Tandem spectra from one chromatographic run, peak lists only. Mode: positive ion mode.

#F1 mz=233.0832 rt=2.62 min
105.0328 999
106.0355 352
116.0549 267
125.0954 352
134.0248 366
141.0538 394
150.0891 380
155.0687 323
158.9987 267
160.9912 253
179.0028 338
183.0464 338
188.0534 352
197.0054 422
198.0172 295
198.9580 323
209.0281 605
218.0622 366
221.0679 338
225.0938 281

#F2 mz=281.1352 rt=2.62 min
77.0420 35
88.0765 48
95.0800 42
97.1018 35
107.0840 37
118.0847 57
121.0990 45
125.0969 40
128.9816 45
144.0572 32
147.0766 37
156.1371 40
165.0908 33
177.1266 72
177.1558 32
183.1049 42
185.0246 47
191.0564 43
197.0033 32
209.0804 42
212.1277 47
214.0731 38
215.0266 37
216.0195 38
221.1429 32
236.0515 32
236.1891 55
245.2317 37
251.1273 95
258.0166 43
260.1288 43
260.9274 55
262.0856 43
264.1961 43
265.1798 35
281.1371 999

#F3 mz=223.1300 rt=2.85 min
83.0869 51
105.0349 51
121.1057 73
125.0953 46
139.1068 73
151.0400 37
151.0613 69
153.0861 55
159.9704 46
167.1073 55
177.0540 60
181.1209 53
185.1314 53
192.0320 37
194.0185 51
194.0495 85
197.0095 48
198.9813 80
200.0785 149
207.1295 53
208.0347 62
209.0847 147
210.0411 126
211.1374 53
211.8571 37
212.0874 117
212.1217 53
215.0184 46
219.0889 53
223.1286 999

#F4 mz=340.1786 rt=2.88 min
87.0441 41
89.0619 41
105.0338 187
126.0935 49
163.0463 72
163.0771 339
167.0653 50
188.0630 38
189.0484 38
191.1561 45
192.0633 38
199.0924 38
221.1392 44
239.9856 44
249.0310 53
267.0492 50
297.1073 78
313.0661 47
320.2422 44
324.1588 44
330.1765 44
337.1076 70
338.1088 945
338.1742 144
338.2297 41
340.1816 999

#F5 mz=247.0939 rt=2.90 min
84.9572 54
137.0838 71
141.0895 45
144.0585 51
148.1240 65
152.0428 91
179.0111 99
192.0805 77
207.0784 82
215.0201 65
219.0442 57
220.1080 99
221.9783 60
229.0988 65
230.9965 60
247.0970 999

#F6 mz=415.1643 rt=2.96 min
163.0399 65
171.0338 53
173.0593 43
189.0454 43
209.0489 109
217.0854 50
227.0575 335
228.0611 47
245.0683 487
246.0750 62
263.0798 999
264.0754 61
286.0944 53
415.1629 836

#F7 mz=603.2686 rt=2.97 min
209.0484 44
227.0587 176
245.0696 310
246.0750 44
263.0800 316
415.1642 999
416.1676 195
417.1658 45
433.1761 64

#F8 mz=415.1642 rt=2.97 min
88.0737 31
98.9742 34
109.0636 39
120.9955 30
122.0629 48
123.0781 48
163.0164 36
167.0289 36
171.0316 66
174.0652 33
176.0556 34
177.0956 47
181.0001 37
189.0423 30
189.0662 34
194.0524 49
199.0679 35
209.0480 64
217.0845 36
219.1384 30
227.0562 303
238.0675 38
245.0682 372
247.0733 57
263.0785 504
264.0836 148
265.1042 30
277.1071 42
288.1277 36
309.1250 35
373.1577 44
411.0983 40
413.1828 51
413.2072 63
413.2502 34
415.1650 999

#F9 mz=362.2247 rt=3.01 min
89.0610 782
102.0660 232
105.0071 109
105.0364 297
117.0933 112
124.0833 188
127.0391 90
127.1510 94
133.0678 141
133.0851 872
137.0577 170
146.0832 127
148.0809 123
155.0667 90
155.1001 250
163.0735 999
164.0797 474
172.0346 123
177.1149 423
193.1150 116
199.1304 141
204.0620 119
209.0682 116
215.0103 105
221.1387 152
244.1034 116
247.0837 177
248.0588 127
256.8944 98
265.1717 138
267.0760 127
268.0718 134
284.1838 112
292.1958 98
327.1553 94
360.2026 156

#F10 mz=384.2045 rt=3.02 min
87.0446 45
89.0600 44
97.0639 41
110.9799 54
133.0836 115
137.0118 38
144.0540 38
144.0747 81
166.0911 109
177.1071 70
196.0840 49
196.1169 33
200.1132 38
200.1492 36
201.1243 33
207.0551 34
225.0387 52
232.1332 37
235.1353 40
251.0800 95
254.1423 33
268.0922 38
292.1071 37
310.0872 38
341.0976 36
342.1107 51
351.1412 41
351.2041 33
355.1865 34
366.1699 41
374.2381 48
375.7318 43
381.6917 34
382.1945 106
382.6543 37
384.2049 999

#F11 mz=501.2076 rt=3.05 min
87.0425 52
105.0311 50
149.0956 54
155.0727 96
163.0437 52
194.1180 56
205.0260 54
208.0046 54
233.0852 134
249.0608 54
267.0623 65
268.0990 52
279.1681 63
312.0683 73
337.2090 65
339.1214 63
345.0544 50
359.0167 56
377.1689 54
390.4494 52
392.1873 56
413.1662 50
416.1417 59
417.1794 69
417.9428 71
421.1677 54
441.0188 69
448.1794 56
461.4055 56
483.1771 50
484.1570 52
498.0317 52
498.1687 107
499.1415 75
499.1834 121
501.2040 999

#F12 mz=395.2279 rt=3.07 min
89.0592 999
90.0605 175
98.0643 111
101.8998 124
105.0360 185
116.0651 101
118.0939 94
130.0948 114
133.0836 316
144.0731 407
155.1024 138
166.0963 246
177.1157 394
179.0903 111
188.1046 800
208.1266 94
210.1168 145
218.0979 108
220.7672 101
221.1377 306
222.1387 145
232.1293 256
233.1435 114
262.1594 185
283.1730 165
290.2257 165
311.0913 101
326.7998 101
338.1608 104
339.2523 94
350.0898 131
379.3060 188
393.1375 101
393.1819 138
393.2253 148

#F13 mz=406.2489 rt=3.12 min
80.0543 391
87.0427 80
89.0595 950
90.0633 106
102.0639 91
105.0390 71
110.0989 75
111.0577 97
124.0795 188
133.0855 999
134.0941 64
146.0926 263
155.1001 276
164.1047 73
173.1103 102
177.1121 489
178.1075 66
178.9928 71
180.0008 86
194.1080 64
199.1260 225
205.0395 71
221.1353 133
225.0877 93
232.1183 95
233.0798 219
235.0614 66
243.1559 104
265.1774 84
284.1175 80
299.0986 73
304.1100 75
312.0797 86
331.1495 73
352.1642 71
362.1715 64

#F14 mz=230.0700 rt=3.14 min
77.0386 27
105.0335 522
106.0362 54
117.0004 24
149.0594 193
150.0629 145
160.9908 60
163.0288 67
179.0016 105
181.0382 50
197.0124 177
207.0528 67
212.0976 33
215.0222 284
216.0243 27
225.0634 81
230.0700 999

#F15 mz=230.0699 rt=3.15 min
77.0389 26
95.0479 28
105.0333 605
106.0363 62
145.0166 26
149.0588 141
150.0628 108
160.9896 31
163.0266 76
179.0016 150
181.0368 56
197.0111 220
207.0546 81
212.1004 40
215.0224 288
216.0272 25
225.0633 67
230.0700 999

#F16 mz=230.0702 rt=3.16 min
105.0329 649
106.0357 72
149.0590 164
150.0634 180
160.9899 79
163.0269 107
179.0011 222
180.0078 37
181.0345 29
197.0119 287
207.0546 106
215.0224 420
216.0239 43
225.0653 98
230.0698 999

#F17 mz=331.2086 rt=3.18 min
105.0346 75
149.0596 999
197.0150 73
230.0694 97
331.2097 873

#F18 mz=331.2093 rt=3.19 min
105.0323 45
149.0592 999
150.0646 52
226.1021 47
230.0743 69
329.1523 91
329.1935 92
331.2086 841

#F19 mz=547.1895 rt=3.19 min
233.0791 141
337.1050 999
338.1082 180

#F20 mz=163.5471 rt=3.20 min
83.0868 177
90.9438 188
100.9909 247
105.0330 999
107.0755 145
119.0059 124
131.1727 285
136.0772 140
137.0473 209
143.0343 199
145.0460 145
145.0725 113
151.0734 156
152.0385 215
153.0530 118

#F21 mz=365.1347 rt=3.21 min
91.0557 19
95.0431 28
109.0682 12
111.0453 13
129.0701 14
130.0407 13
148.9844 13
150.9795 12
163.1149 15
167.0740 14
171.1024 16
177.1075 18
179.0009 15
200.0739 15
205.0792 14
214.0969 13
215.0213 23
233.1100 15
243.1032 23
251.0353 13
251.1307 42
253.0013 12
261.1275 21
267.0546 20
269.0950 14
271.0976 16
276.1473 21
302.9843 18
306.1027 13
307.1615 14
328.1758 17
337.1521 13
347.1724 12
348.2188 12
363.1820 25
365.1366 999

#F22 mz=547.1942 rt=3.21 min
233.0797 135
337.1046 999
338.1084 205

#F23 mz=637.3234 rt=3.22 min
269.1284 64
270.1309 56
271.1432 138
284.1570 39
285.1623 120
321.1459 42
329.1440 51
343.1650 684
344.1729 926
345.1767 280
469.2487 68
470.2599 92
512.2365 82
637.3216 999

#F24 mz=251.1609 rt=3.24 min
100.9917 64
101.0619 66
121.0360 68
124.9451 42
140.1474 40
153.0501 42
155.9709 40
164.9611 73
171.1166 54
178.0575 68
180.0214 61
193.1199 42
197.0095 57
204.1327 49
211.1216 61
223.0220 71
233.0281 75
238.1165 64
238.2173 54
247.0895 59
251.1615 999

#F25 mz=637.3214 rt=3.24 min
166.0844 70
195.0924 94
215.0255 89
270.1318 77
285.0627 89
285.1607 117
295.1660 89
297.1483 73
307.1103 73
321.1678 91
322.1799 80
323.1602 89
337.1160 176
338.1036 138
343.1668 713
344.1238 82
344.1701 825
345.1375 75
345.1822 178
365.1409 98
427.1163 124
436.1436 77
445.1297 80
464.1981 127
468.2442 91
469.0553 70
469.2630 174
471.2740 70
504.2839 75
513.2515 148
523.1354 124
531.9667 80
593.2979 84
601.2037 94
620.9248 73
637.3265 999

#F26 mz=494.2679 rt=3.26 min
89.0577 149
124.0778 28
133.0848 120
144.0764 38
148.0775 26
166.0889 41
188.1084 32
197.0141 54
210.1150 100
215.0202 43
220.9812 29
223.0805 34
232.1290 41
233.0741 41
263.0954 31
266.0861 26
267.0563 28
285.0254 38
285.0660 31
303.0315 70
351.1964 36
394.1218 26
411.2513 26
459.1370 36
461.0665 34
475.2340 58
476.2246 41
483.2754 89
483.7809 93
484.2851 32
491.2624 32
491.7386 44
491.7611 52
492.2009 33
492.2665 50
494.2702 999

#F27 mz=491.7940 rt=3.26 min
89.0599 854
133.0873 710
144.0773 303
166.0935 267
174.0681 172
177.1131 791
188.1029 335
205.0872 154
210.1147 194
217.1337 167
233.0772 298
234.0799 199
240.0820 149
254.1357 244
267.1489 271
276.1555 280
283.1494 240
297.0237 149
334.0848 167
347.2101 190
360.0651 154
375.1999 190
377.1352 185
386.1091 181
394.9991 154
429.0808 154
441.9588 190
457.2327 158
459.1357 176
473.2420 176
475.2257 176
483.2843 999
483.7740 325
483.8088 176
489.2531 154
490.2645 167

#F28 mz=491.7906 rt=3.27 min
89.0599 684
124.0820 386
133.0819 324
143.1022 272
149.0597 421
155.0689 289
180.1100 289
186.0339 333
188.1007 377
210.1152 973
221.1380 395
232.1326 430
241.1239 316
265.1443 342
276.1543 298
278.1234 298
279.1527 333
281.1324 649
285.0704 596
291.0225 316
303.0329 289
304.9029 342
328.0135 281
330.0499 386
334.0992 535
349.1489 281
377.0464 316
382.1551 368
383.6709 281
387.1006 298
415.0939 307
468.2366 342
473.5485 351
480.7980 517
483.2832 999
483.7856 947

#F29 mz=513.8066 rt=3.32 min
89.0587 999
97.0281 215
105.0288 326
119.1551 266
123.0474 252
133.0871 511
135.1181 644
144.0750 252
152.0564 222
166.0859 229
175.1480 222
181.1161 244
188.0987 237
189.0372 237
191.1525 474
211.1719 733
221.1376 437
224.1046 222
232.1329 511
254.1363 392
269.1313 237
290.1400 274
303.0704 348
303.1730 229
304.0720 252
306.1411 222
392.0719 281
399.0600 444
437.1706 326
451.0555 377
471.7427 274
491.2728 244
502.8228 281
505.2943 400
505.7736 281
512.2819 326

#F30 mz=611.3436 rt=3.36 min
89.0607 98
126.0914 108
163.0719 78
167.0655 78
179.0073 80
181.0473 90
194.0771 130
211.1234 140
265.0794 155
267.1626 78
269.1290 78
271.1167 88
285.1613 193
289.1592 135
295.1553 215
301.1588 240
337.1013 148
338.1059 133
343.1676 245
344.1740 756
345.1812 98
374.0581 80
387.1296 88
399.0691 105
428.0144 80
440.1360 105
456.1849 120
468.2461 734
469.2511 406
470.2497 80
537.5743 83
557.4786 83
593.3403 541
594.3214 153
609.3441 130
611.3386 999

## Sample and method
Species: Homo sapiens
Instrument: maXis
Run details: material: feces
Dataset: Danone fermentation study
